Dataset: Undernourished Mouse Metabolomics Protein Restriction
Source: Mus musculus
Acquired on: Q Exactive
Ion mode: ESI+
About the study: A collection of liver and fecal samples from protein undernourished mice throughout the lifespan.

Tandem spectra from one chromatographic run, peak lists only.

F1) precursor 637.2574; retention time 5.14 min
mz,intensity
72.0786,25
98.0573,12
115.0833,19
135.0397,8
137.0558,62
177.0497,11
181.0444,48
250.1364,9
267.1614,8
283.0885,11
293.1409,42
311.0825,79
328.0829,21
353.0923,8
371.1015,100
441.1881,8
459.1978,16
637.2585,70

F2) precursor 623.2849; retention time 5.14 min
mz,intensity
98.0571,13
115.0831,11
117.0301,9
124.0723,10
126.0878,28
136.0718,19
137.0558,100
145.0243,29
148.0713,43
164.0660,38
177.0496,73
182.0757,26
267.1631,10
273.1517,8
293.1418,19
299.1299,8
466.2200,10
591.2985,10

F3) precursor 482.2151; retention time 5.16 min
mz,intensity
124.0722,7
135.0640,11
152.0664,13
197.1018,9
198.1089,9
211.1165,13
225.0965,9
226.1035,12
269.1208,17
270.1282,10
271.1360,37
299.1301,24
330.1482,22
331.1555,21
358.1418,65
359.1493,100
454.2198,11
482.2141,63

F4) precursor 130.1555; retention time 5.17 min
mz,intensity
57.0684,7
67.0524,1
74.0215,13
74.0943,7
77.9965,2
84.0419,4
84.0783,10
85.0623,3
86.0939,3
87.0016,13
88.1095,55
95.0463,1
96.0065,2
102.0886,1
103.0515,2
112.0723,1
113.9606,2
130.1554,100

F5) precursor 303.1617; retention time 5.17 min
mz,intensity
79.0520,2
81.0676,3
96.0779,5
110.0934,2
120.0774,11
121.0850,5
124.0722,31
134.0927,2
136.1083,2
137.0560,5
138.0873,10
162.0867,3
180.0967,100
229.1261,3
243.1065,2
243.1426,3
257.1205,7
303.1607,9

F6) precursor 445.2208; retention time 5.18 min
mz,intensity
55.0530,2
72.0787,66
79.0520,1
81.0675,1
89.1047,2
93.0673,1
109.0982,1
114.0881,2
122.0326,1
137.0558,100
151.0709,1
165.0863,2
179.0650,17
249.1510,4
250.1364,60
267.1624,46
445.2204,45

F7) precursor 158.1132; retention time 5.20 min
mz,intensity
55.0529,2
55.9330,4
56.0481,48
67.0524,1
69.0679,22
70.0632,10
83.0831,3
84.0780,2
86.0939,44
95.0828,2
102.0520,26
112.1089,100
128.9468,3
130.0614,2
130.1189,8
135.9418,2
146.9570,2
158.1130,19

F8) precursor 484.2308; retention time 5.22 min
mz,intensity
110.0570,10
148.0716,4
152.0662,17
164.0658,4
166.0813,12
180.0965,14
194.0753,3
197.1016,4
198.1094,5
253.1266,3
258.1288,3
271.1360,19
299.1290,6
303.1606,8
331.1555,27
359.1491,100
360.1515,6
484.2283,7

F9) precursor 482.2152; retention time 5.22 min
mz,intensity
110.0571,9
124.0720,10
135.0640,14
152.0662,10
197.1011,9
198.1095,11
211.1169,11
226.1034,15
269.1205,18
270.1283,10
271.1358,34
299.1301,28
330.1476,18
331.1553,25
358.1414,63
359.1492,100
454.2216,8
482.2143,62

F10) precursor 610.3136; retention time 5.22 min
mz,intensity
96.0781,3
120.0771,6
121.0860,2
124.0721,26
125.0757,3
126.0184,2
136.0716,3
138.0874,8
164.0657,6
180.0966,100
181.1000,22
287.1305,2
303.1614,44
304.1647,19
317.1400,3
478.2472,2
484.2287,5
485.2372,4

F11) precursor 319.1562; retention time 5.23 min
mz,intensity
106.0621,16
120.0773,4
124.0721,7
132.0772,5
134.0562,16
135.0641,6
136.0717,5
148.0714,100
149.0791,3
166.0815,87
176.0656,7
194.0756,46
229.1269,7
259.1365,4
273.1518,32
291.1620,4
301.1458,60
319.1558,7

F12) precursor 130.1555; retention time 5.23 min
mz,intensity
57.0685,7
67.0524,2
74.0215,12
74.0942,9
77.9964,2
84.0420,6
84.0784,9
85.0622,4
86.0037,1
86.0939,2
87.0016,20
88.0368,1
88.1095,59
96.0066,1
102.0884,2
103.0513,2
113.9605,3
130.1553,100

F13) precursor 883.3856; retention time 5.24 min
mz,intensity
70.0631,29
72.0787,41
84.0783,20
86.0938,20
98.0574,19
110.0682,12
115.0834,29
137.0558,82
250.1368,15
267.1620,35
293.1408,33
308.0590,100
325.0987,13
351.0760,35
422.1470,15
439.1725,17
617.2307,48
883.3862,23

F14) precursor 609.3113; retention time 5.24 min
mz,intensity
96.0780,2
120.0773,5
121.0852,2
124.0721,24
134.0926,1
136.0716,2
136.1083,1
138.0873,7
162.0862,2
164.0658,6
180.0966,100
182.0756,2
257.1201,1
287.1299,3
303.1613,47
317.1402,3
347.1487,2
484.2294,7

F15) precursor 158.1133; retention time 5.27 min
mz,intensity
55.0529,2
55.9331,3
56.0482,48
69.0680,18
70.0632,10
71.0836,1
72.9352,1
83.0831,3
86.0940,43
95.0829,2
102.0521,25
112.0728,1
112.1089,100
128.9473,2
130.0616,1
130.1191,7
146.9573,1
158.1131,20

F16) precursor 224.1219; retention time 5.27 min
mz,intensity
53.0374,3
58.0637,12
60.0791,5
79.0520,18
91.0516,19
93.0672,63
95.0464,4
103.0513,3
113.9604,7
119.0458,7
121.0613,23
131.9705,3
141.9548,3
155.9704,4
156.9789,3
159.9649,4
165.0499,32
224.1216,100

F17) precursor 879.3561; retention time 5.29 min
mz,intensity
70.0632,5
72.0787,10
117.0302,15
145.0242,61
149.0553,8
177.0495,100
265.0781,5
265.1468,20
291.1252,18
307.0876,7
308.0581,12
323.0824,6
325.0976,12
351.0757,22
439.1739,13
589.2331,8
615.2144,11
703.3128,26

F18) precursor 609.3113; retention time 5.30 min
mz,intensity
96.0780,3
120.0772,5
121.0852,3
124.0721,24
134.0928,2
136.0719,4
136.1079,2
138.0873,7
162.0866,2
164.0658,11
180.0966,100
182.0760,4
257.1216,2
287.1306,5
303.1613,49
317.1406,3
347.1480,1
484.2296,14

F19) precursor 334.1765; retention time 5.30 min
mz,intensity
55.0529,23
57.0321,29
59.0477,21
69.0680,29
79.0519,25
81.0675,31
91.0517,25
95.0828,47
97.0620,100
99.0412,23
101.0568,47
109.0618,25
111.0773,20
113.0566,47
115.0720,25
123.0769,27
131.0667,51
291.1532,24

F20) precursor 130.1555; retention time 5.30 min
mz,intensity
57.0685,6
67.0523,2
74.0215,13
74.0943,7
77.9966,2
84.0418,4
84.0784,9
85.0624,3
86.0938,3
87.0016,15
88.0370,1
88.1095,60
92.1027,1
102.0883,1
103.0513,2
112.0727,1
113.9605,2
130.1553,100

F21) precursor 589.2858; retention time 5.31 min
mz,intensity
211.1168,8
297.1156,5
299.1303,11
301.1464,6
318.1507,9
332.1661,8
333.1735,48
346.1810,94
348.1964,30
392.1844,10
405.1931,11
406.2002,25
421.2238,7
447.2020,4
464.2042,89
465.2120,44
466.2204,7
589.2842,100

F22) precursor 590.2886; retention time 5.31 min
mz,intensity
211.1169,9
299.1310,14
318.1506,12
332.1657,11
333.1732,55
334.1769,26
343.1549,12
346.1809,88
347.1841,58
348.1967,26
349.1997,15
405.1911,12
406.1992,23
407.2043,14
464.2042,72
465.2094,100
466.2162,33
590.2878,88

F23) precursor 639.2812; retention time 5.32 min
mz,intensity
106.0621,20
112.0361,36
124.0720,25
148.0714,68
164.0659,12
166.0815,100
242.0795,12
259.1007,12
273.1512,23
287.0943,13
291.1621,19
301.0920,11
305.1046,40
412.1747,18
430.1841,58
484.1913,11
621.2682,14
639.2787,37

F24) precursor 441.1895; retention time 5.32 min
mz,intensity
70.0632,2
72.0787,3
89.0362,5
117.0302,18
145.0243,57
146.0275,2
149.0557,8
177.0495,100
178.0531,4
248.1205,2
265.1470,26
291.1268,2
308.0588,2
369.2302,4
370.2354,3
387.2407,4
388.2466,2
441.1876,4

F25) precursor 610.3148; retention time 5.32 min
mz,intensity
120.0772,4
124.0722,25
125.0757,3
126.0184,5
136.0718,5
138.0874,6
164.0659,12
180.0967,100
181.1002,22
182.0759,4
287.1309,5
303.1615,35
304.1646,17
335.2276,4
478.2480,6
484.2314,7
485.2331,9
514.2689,4

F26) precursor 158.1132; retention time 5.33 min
mz,intensity
55.0530,2
55.9330,3
56.0481,47
57.0685,1
69.0680,19
70.0631,10
71.0835,1
83.0832,2
86.0939,39
102.0521,22
102.0883,3
112.1089,100
128.9474,2
130.0614,1
130.1190,7
158.1130,16

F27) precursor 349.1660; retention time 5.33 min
mz,intensity
55.0529,5
67.0524,6
81.0677,7
121.0975,5
148.0717,7
162.0856,5
164.0659,6
212.1016,12
224.0856,15
229.1261,29
240.0948,6
242.0985,4
243.1060,18
257.1208,89
273.1529,4
285.0841,5
285.1151,100
317.1405,78

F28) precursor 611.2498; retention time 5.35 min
mz,intensity
124.0722,9
126.0184,41
180.0967,100
199.1422,6
208.0578,12
209.1263,7
227.1363,8
235.1414,7
303.1614,18
305.1772,6
317.2176,9
335.2271,29
353.2370,7
460.2372,22
478.2477,55
496.2579,15
514.2684,35
531.2938,10

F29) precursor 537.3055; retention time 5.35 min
mz,intensity
55.0529,3
57.0321,3
60.0792,18
67.0524,4
69.0680,4
81.0675,6
83.0832,3
85.0260,90
93.0673,3
95.0827,6
108.0083,3
109.0979,4
126.0183,31
144.0977,7
287.2128,4
376.2047,3
412.2931,14
537.3047,100

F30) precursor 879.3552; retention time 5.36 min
mz,intensity
70.0631,11
72.0788,17
84.0782,10
86.0940,13
117.0301,32
145.0243,87
149.0557,10
177.0496,100
265.1465,10
291.1251,8
308.0588,37
323.0816,8
325.0972,8
351.0759,21
439.1741,22
615.2175,8
703.3127,46
879.3539,12

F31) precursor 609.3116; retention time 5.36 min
mz,intensity
96.0779,2
120.0774,4
121.0851,2
124.0722,22
134.0923,2
136.0718,4
138.0875,7
162.0871,2
164.0659,10
180.0968,100
181.1004,4
182.0757,3
287.1318,5
303.1616,42
317.1400,2
466.2175,2
484.2294,12
591.2993,3

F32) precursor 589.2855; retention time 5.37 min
mz,intensity
211.1166,8
297.1152,4
299.1300,11
301.1461,6
318.1507,15
331.1604,4
332.1651,10
333.1736,52
346.1808,100
348.1965,31
392.1853,11
405.1922,10
406.1995,24
421.2229,8
464.2040,79
465.2117,40
466.2192,6
589.2844,95

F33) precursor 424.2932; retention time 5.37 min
mz,intensity
81.0675,5
93.0674,4
95.0829,5
105.0667,4
107.0824,5
119.0821,6
133.0972,5
145.0970,6
157.0967,6
159.1123,8
171.1118,4
183.1116,5
211.1419,5
335.2279,10
353.2369,34
371.2469,100
389.2559,9
424.2933,16

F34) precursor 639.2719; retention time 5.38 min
mz,intensity
124.0722,30
148.0713,81
164.0660,25
166.0814,64
180.0430,23
242.0809,37
273.1517,32
301.0919,44
301.1454,45
305.1045,22
314.1002,21
372.1018,27
373.1106,28
429.1520,36
430.1844,42
498.1907,25
514.1852,36
639.2695,100

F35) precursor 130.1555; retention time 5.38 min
mz,intensity
57.0684,7
67.0525,2
72.0787,1
74.0216,11
74.0943,7
77.9966,3
84.0420,4
84.0785,9
85.0624,3
86.0940,3
87.0016,14
88.1096,55
96.0065,1
102.0885,2
103.0515,2
112.0723,1
113.9604,3
130.1555,100

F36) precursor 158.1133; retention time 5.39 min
mz,intensity
55.0529,3
55.9330,3
56.0481,45
69.0679,17
70.0632,10
83.0830,3
84.0784,1
86.0939,42
102.0520,22
102.0885,2
112.1088,100
128.9468,1
130.0617,1
130.1189,5
158.1131,17

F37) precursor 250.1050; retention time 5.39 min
mz,intensity
69.0679,22
109.0478,1
134.0423,19
140.0235,1
152.0524,3
165.0181,7
167.0210,2
182.0443,100
194.0440,13
250.1047,63

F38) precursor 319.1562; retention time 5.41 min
mz,intensity
93.0672,3
106.0620,12
107.0697,3
124.0722,9
132.0771,5
134.0562,13
135.0637,5
136.0717,4
148.0714,100
149.0792,4
166.0815,89
176.0653,5
194.0755,52
259.1361,4
273.1516,23
291.1619,5
301.1458,32
319.1549,8

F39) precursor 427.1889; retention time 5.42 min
mz,intensity
67.0522,6
81.0674,7
95.0827,7
109.0979,7
121.0612,8
123.0520,9
126.0183,12
137.0923,10
164.0788,12
165.0862,100
166.0895,12
176.0776,6
203.1003,10
205.1159,7
302.1763,12
355.2498,8
373.2570,7
427.1888,63

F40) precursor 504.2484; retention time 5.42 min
mz,intensity
93.0671,4
95.0828,6
105.0670,4
107.0826,6
119.0820,7
145.0971,7
157.0966,6
159.1124,8
185.1272,4
197.1267,4
211.1419,7
229.1522,4
335.2270,16
353.2368,44
371.2469,100
389.2566,9
406.2825,8
424.2930,50

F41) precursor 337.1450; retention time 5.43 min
mz,intensity
89.0359,5
117.0301,19
134.0323,1
144.0766,9
145.0242,50
149.0554,7
177.0495,100
337.1448,1

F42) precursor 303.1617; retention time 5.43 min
mz,intensity
81.0550,2
81.0676,1
96.0780,5
107.0703,2
110.0932,2
120.0771,7
121.0851,6
124.0722,33
134.0921,2
136.1083,2
137.0561,2
138.0873,10
180.0967,100
229.1264,2
243.1429,9
257.1202,6
285.1155,3
303.1608,19

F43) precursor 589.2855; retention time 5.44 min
mz,intensity
211.1175,9
297.1147,6
299.1301,17
301.1473,6
318.1514,15
331.1584,6
332.1650,10
333.1737,49
346.1810,100
348.1961,29
392.1850,11
405.1924,11
406.2008,23
421.2246,5
464.2041,85
465.2122,38
466.2195,6
589.2848,100

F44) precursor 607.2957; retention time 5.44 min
mz,intensity
106.0620,9
107.0699,2
120.0772,2
124.0722,2
138.0872,2
148.0714,41
164.0659,2
166.0814,100
180.0966,9
273.1518,6
291.1617,35
301.1456,6
303.1599,3
346.1808,2
359.1481,3
464.2019,3
482.2134,4
589.2829,5

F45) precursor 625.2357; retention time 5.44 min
mz,intensity
91.0516,16
93.0673,15
121.0614,87
137.0558,28
164.0656,18
201.0494,22
265.0785,23
292.0636,16
293.0715,20
307.0886,38
308.0588,53
323.0816,16
325.0973,100
351.0755,82
462.1786,41
488.1550,51
499.1945,18
500.2171,18

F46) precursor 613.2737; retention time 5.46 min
mz,intensity
105.0686,9
107.0841,11
126.0204,65
157.0992,12
159.1149,13
171.1146,10
185.1302,10
199.1456,14
208.0610,14
209.1297,20
213.1606,9
227.1401,17
319.2375,21
337.2477,35
462.2610,100
480.2712,57
498.2817,44
516.2921,20

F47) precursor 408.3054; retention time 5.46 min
mz,intensity
81.0689,11
93.0687,9
95.0843,12
105.0686,14
107.0842,14
119.0841,15
121.0995,6
131.0838,7
133.0994,10
145.0995,13
147.1150,7
157.0995,6
159.1150,11
185.1301,6
199.1457,7
213.1609,11
355.2582,100
373.2685,49

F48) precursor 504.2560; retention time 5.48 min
mz,intensity
81.0688,7
93.0685,6
95.0842,7
105.0684,7
107.0841,7
119.0840,7
133.0991,6
145.0992,9
157.0989,6
159.1146,9
183.1143,5
211.1452,7
335.2317,17
353.2419,46
371.2522,100
389.2621,12
406.2888,10
424.2991,51

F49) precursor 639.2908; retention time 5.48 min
mz,intensity
124.0738,29
148.0738,43
162.0891,15
164.0683,18
166.0839,31
242.0825,16
273.1546,23
284.1473,16
301.1497,75
328.1362,17
329.1445,17
429.1592,100
430.1936,16
431.1722,36
462.2584,16
603.2737,16
621.2766,21
639.2886,59

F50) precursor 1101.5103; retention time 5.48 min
mz,intensity
70.0642,22
86.0952,14
126.0202,90
145.0992,17
157.0988,16
159.1146,17
185.1301,14
199.1449,17
208.0608,19
209.1293,25
227.1398,20
319.2375,32
337.2472,60
462.2600,100
480.2707,47
498.2808,98
516.2913,42
533.3168,32

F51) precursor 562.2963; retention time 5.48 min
mz,intensity
67.0534,7
81.0686,9
85.0271,8
93.0684,8
95.0842,18
105.0683,9
107.0839,8
109.0997,8
119.0839,10
133.0995,10
145.0989,17
157.0992,10
159.1145,16
173.1297,8
393.2724,12
411.2836,30
429.2932,100
482.3403,88

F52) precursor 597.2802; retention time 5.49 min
mz,intensity
81.0687,9
93.0686,7
95.0843,9
107.0839,10
119.0839,8
121.0993,7
126.0202,48
133.0992,7
147.1145,6
161.1301,7
175.1457,7
201.1607,11
208.0614,9
215.1760,9
339.2632,8
462.0878,7
464.2758,100
482.2852,17

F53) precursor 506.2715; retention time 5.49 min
mz,intensity
81.0688,9
93.0686,7
95.0842,10
105.0684,11
107.0840,11
119.0839,10
121.0995,6
131.0837,5
133.0993,9
145.0991,11
147.1147,6
157.0990,5
159.1146,9
199.1454,7
213.1605,10
337.2467,5
355.2577,100
373.2679,75

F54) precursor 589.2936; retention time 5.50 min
mz,intensity
211.1213,6
297.1188,6
299.1349,14
301.1518,8
318.1552,9
332.1708,9
333.1782,43
346.1859,88
348.2014,25
392.1934,11
404.1921,6
405.1994,6
406.2067,22
421.2310,6
464.2107,85
465.2188,42
466.2289,6
589.2935,100

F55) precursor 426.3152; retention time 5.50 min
mz,intensity
81.0687,8
93.0686,7
95.0842,8
105.0683,8
107.0840,9
109.0997,5
119.0838,9
121.0991,6
133.0993,7
145.0990,12
147.1148,6
159.1145,9
165.0886,9
199.1451,8
213.1607,10
337.2479,6
355.2575,100
373.2678,47

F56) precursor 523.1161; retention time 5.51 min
mz,intensity
137.0577,4
153.0161,11
177.0160,4
255.0615,4
270.0482,7
284.0628,4
313.0656,12
315.0451,14
315.0818,12
331.0753,10
355.2570,6
373.2702,4
403.0742,8
419.0692,3
431.0683,10
462.0898,7
477.1119,6
523.1156,100

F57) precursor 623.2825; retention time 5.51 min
mz,intensity
137.0578,11
148.0735,100
164.0506,16
166.0297,17
166.0839,37
180.0452,22
208.0392,20
242.0834,79
273.1554,34
289.1319,33
291.1660,47
301.0960,79
301.1472,11
333.1211,33
374.1235,25
498.1994,53
605.2844,17
623.2880,40

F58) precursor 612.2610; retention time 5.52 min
mz,intensity
126.0201,100
157.0990,16
180.0994,33
208.0607,20
209.1296,16
227.1403,15
335.2318,35
336.2349,28
460.2444,25
461.2467,35
462.2599,21
478.2555,58
479.2583,76
480.2707,18
497.2694,20
514.2750,34
515.2779,52
532.3071,16

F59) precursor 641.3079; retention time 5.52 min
mz,intensity
124.0738,21
126.0204,12
138.0891,10
148.0738,14
162.0888,23
180.0993,100
206.0778,16
216.0990,12
301.1496,19
303.1659,56
308.1074,23
398.2012,19
429.1602,16
462.2591,19
480.2709,10
516.2227,13
561.3458,12
641.2994,17

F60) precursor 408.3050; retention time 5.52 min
mz,intensity
81.0686,9
93.0685,7
95.0841,9
105.0684,10
107.0839,11
109.0998,5
119.0838,11
131.0838,5
133.0992,8
145.0990,10
147.1145,6
159.1145,10
185.1298,5
199.1455,6
213.1604,10
337.2479,5
355.2575,100
373.2678,51

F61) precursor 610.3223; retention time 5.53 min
mz,intensity
106.0635,9
108.0792,23
124.0739,8
126.0203,9
148.0735,53
149.0768,13
150.0894,30
166.0839,100
167.0873,23
168.0997,39
180.0993,28
291.1661,28
292.1698,13
293.1816,26
294.1852,15
303.1663,9
478.2542,11
514.2753,7

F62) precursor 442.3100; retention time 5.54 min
mz,intensity
81.0687,12
93.0685,12
95.0842,19
105.0686,11
107.0841,10
119.0835,13
133.0990,9
145.0991,15
157.0989,14
159.1146,12
171.1146,8
197.1291,10
211.1442,12
227.1754,9
335.2318,18
353.2418,65
371.2523,70
389.2624,100

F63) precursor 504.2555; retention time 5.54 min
mz,intensity
55.0537,5
81.0686,5
93.0686,7
95.0839,7
105.0684,7
107.0840,5
119.0837,6
143.0835,5
145.0987,7
159.1147,9
185.1302,7
211.1452,6
335.2326,15
353.2419,39
371.2523,100
389.2625,11
406.2879,7
424.2991,41

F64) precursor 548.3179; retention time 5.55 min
mz,intensity
67.0534,11
69.0689,9
81.0687,22
93.0686,12
95.0842,13
105.0683,9
107.0840,16
109.0998,25
119.0836,16
121.0995,9
145.0991,18
157.0992,10
159.1146,18
253.1913,9
379.2932,24
397.3039,100
415.3143,100
468.3615,80

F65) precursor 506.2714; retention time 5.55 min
mz,intensity
81.0687,10
93.0686,8
95.0841,10
105.0684,9
107.0839,12
119.0839,11
131.0835,6
133.0992,9
145.0991,12
147.1145,6
157.0989,6
159.1146,11
199.1450,7
213.1607,10
227.1760,5
337.2473,5
355.2575,100
373.2677,86

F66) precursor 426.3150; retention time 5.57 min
mz,intensity
81.0686,15
93.0685,10
95.0842,12
105.0684,15
107.0839,11
119.0838,15
131.0836,9
133.0994,12
145.0991,11
147.1149,13
159.1144,18
161.1300,10
165.0886,12
185.1297,9
301.1484,11
337.2473,17
355.2575,100
373.2677,57

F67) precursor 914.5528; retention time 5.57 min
mz,intensity
81.0686,8
93.0685,6
95.0841,7
105.0684,9
107.0840,10
119.0839,10
131.0837,5
133.0993,8
145.0990,9
147.1149,7
159.1146,10
199.1450,6
213.1606,10
247.1656,5
355.2576,88
373.2678,100
391.2782,10
408.3044,26

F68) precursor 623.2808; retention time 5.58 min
mz,intensity
148.0735,100
164.0504,18
166.0299,15
166.0838,41
180.0451,24
208.0397,19
242.0836,80
273.1556,32
289.1319,31
291.1660,51
301.0960,92
315.1108,11
333.1216,33
374.1236,29
375.1314,10
468.2058,10
498.1988,67
623.2832,39

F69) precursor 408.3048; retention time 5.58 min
mz,intensity
81.0687,13
93.0686,8
95.0842,12
105.0684,11
107.0840,15
119.0840,13
121.0996,7
131.0835,8
133.0993,9
145.0991,14
147.1148,7
157.0992,6
159.1146,13
185.1300,7
199.1453,8
213.1603,10
355.2575,100
373.2678,63

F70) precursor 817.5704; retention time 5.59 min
mz,intensity
81.0687,15
93.0686,10
95.0842,11
105.0684,12
107.0840,11
119.0839,10
121.0994,9
131.0837,8
133.0993,12
135.1149,9
145.0992,10
147.1148,12
159.1146,23
161.1302,11
173.1300,8
337.2471,11
355.2577,100
373.2679,76

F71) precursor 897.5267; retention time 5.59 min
mz,intensity
81.0687,14
93.0685,8
95.0841,10
105.0685,13
107.0842,12
119.0840,11
121.0996,7
133.0996,9
135.1148,8
145.0993,13
147.1147,9
159.1144,18
161.1302,9
185.1298,6
213.1606,10
337.2492,7
355.2577,95
373.2679,100

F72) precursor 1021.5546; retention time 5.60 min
mz,intensity
70.0641,19
86.0954,26
107.0837,17
126.0202,90
159.1146,26
199.1450,22
208.0607,19
209.1293,28
227.1397,22
319.2376,29
337.2472,71
355.2575,20
373.2693,18
462.2604,97
480.2704,47
498.2806,100
516.2913,46
533.3175,49

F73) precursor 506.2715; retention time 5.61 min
mz,intensity
81.0687,11
93.0685,7
95.0841,11
105.0684,11
107.0839,14
119.0839,11
121.0996,6
131.0837,6
133.0994,9
145.0991,13
147.1146,7
157.0990,7
159.1146,12
185.1299,8
199.1454,7
213.1608,10
355.2575,100
373.2678,98

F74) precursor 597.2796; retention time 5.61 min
mz,intensity
81.0688,8
93.0686,6
95.0842,6
107.0841,7
119.0839,7
121.0996,6
126.0202,40
133.0994,7
147.1147,7
149.1305,6
159.1145,6
161.1301,6
201.1608,12
208.0606,8
215.1766,9
339.2639,9
464.2759,100
482.2865,17
